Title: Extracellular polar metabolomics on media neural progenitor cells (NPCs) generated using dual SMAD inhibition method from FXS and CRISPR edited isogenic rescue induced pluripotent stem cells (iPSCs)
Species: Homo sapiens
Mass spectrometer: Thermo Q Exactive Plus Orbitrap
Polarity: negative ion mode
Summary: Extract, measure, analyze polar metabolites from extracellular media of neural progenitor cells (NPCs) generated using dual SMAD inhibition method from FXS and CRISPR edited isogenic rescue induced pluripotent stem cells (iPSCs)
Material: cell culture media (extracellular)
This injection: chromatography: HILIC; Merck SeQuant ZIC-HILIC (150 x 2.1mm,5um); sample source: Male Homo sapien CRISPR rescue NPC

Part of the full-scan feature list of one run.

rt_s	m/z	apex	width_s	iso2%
929	182.046	6.7e4	38	-
929	168.041	6.3e4	13	-
929	212.057	5.9e4	6	-
929	122.071	5.6e4	14	-
932	152.001	6.7e4	14	-
932	118.003	6.3e4	9	-
932	93.000	6.2e4	43	-
932	91.039	5.9e4	23	-
933	133.051	4.9e5	6	-
933	141.029	7.5e4	19	-
933	115.014	7.1e4	7	-
933	189.041	6.9e4	12	-
933	104.024	6.7e4	9	-
933	192.077	6.4e4	17	-
933	154.050	6.0e4	13	-
933	158.054	5.6e4	7	-
933	219.088	5.6e4	9	-
936	102.026	5.8e4	9	-
937	165.018	6.3e4	6	-
937	132.038	5.5e4	9	-
939	117.045	8.4e4	43	-
939	172.965	8.1e4	14	-
939	207.088	7.4e4	10	-
939	118.050	7.0e4	56	-
939	109.941	5.9e4	61	-
942	103.002	9.1e4	55	-
943	155.035	1.0e5	10	-
943	123.030	1.0e5	68	-
943	118.003	9.2e4	9	-
943	215.093	8.0e4	25	-
943	104.024	7.9e4	7	-
943	192.077	6.5e4	25	-
943	182.046	6.5e4	9	-
945	170.081	6.4e4	23	-
946	133.051	5.0e5	4	-
946	97.003	7.8e4	20	-
946	189.041	6.8e4	14	-
949	154.050	6.0e4	6	-
952	172.965	8.1e4	9	-
952	562.858	4.6e5	111	-
952	485.880	4.2e5	104	-
953	157.030	6.1e4	9	-
955	563.858	1.5e5	96	-
955	172.950	9.7e4	19	-
955	107.933	7.9e4	43	-
955	467.869	7.6e4	104	-
955	468.867	5.5e4	113	-
956	544.847	1.7e5	113	-
956	564.855	1.1e5	107	-
956	151.061	7.7e4	10	-
956	175.953	6.4e4	25	-
956	622.825	7.1e4	131	-
958	133.051	4.4e5	6	-
958	217.073	9.2e4	23	-
958	115.029	7.7e4	10	-
958	118.003	7.7e4	10	-
958	218.068	7.2e4	22	-
958	212.057	7.0e4	25	-
958	219.088	6.9e4	10	-
958	155.036	6.9e4	12	-
958	182.046	6.3e4	6	-
958	215.093	6.2e4	12	-
958	136.014	5.6e4	6	-
959	170.046	6.6e4	10	-
961	640.836	1.3e5	103	-
961	172.951	9.4e4	12	-
961	486.877	3.0e5	96	-
962	133.051	3.8e5	6	-
962	191.093	7.7e4	26	-
962	190.061	6.7e4	13	-
962	185.046	6.3e4	6	-
963	466.870	2.9e5	109	-
966	172.964	6.4e4	7	-
967	487.877	5.9e4	110	-
971	156.056	6.2e4	6	-
974	133.051	3.9e5	13	-
974	132.037	6.3e4	13	-
974	203.093	5.4e4	9	-
975	94.976	1.3e5	9	-
975	172.951	8.6e4	6	-
975	209.934	5.5e4	43	-
978	185.117	5.6e4	16	-
979	133.051	4.5e5	6	-
979	79.029	8.4e4	7	-
979	84.019	7.6e4	32	-
979	152.034	5.6e4	17	-
982	104.024	6.8e4	12	-
982	118.050	6.0e4	9	-
984	133.051	4.5e5	6	-
984	165.041	6.5e4	10	-
985	172.965	7.8e4	7	-
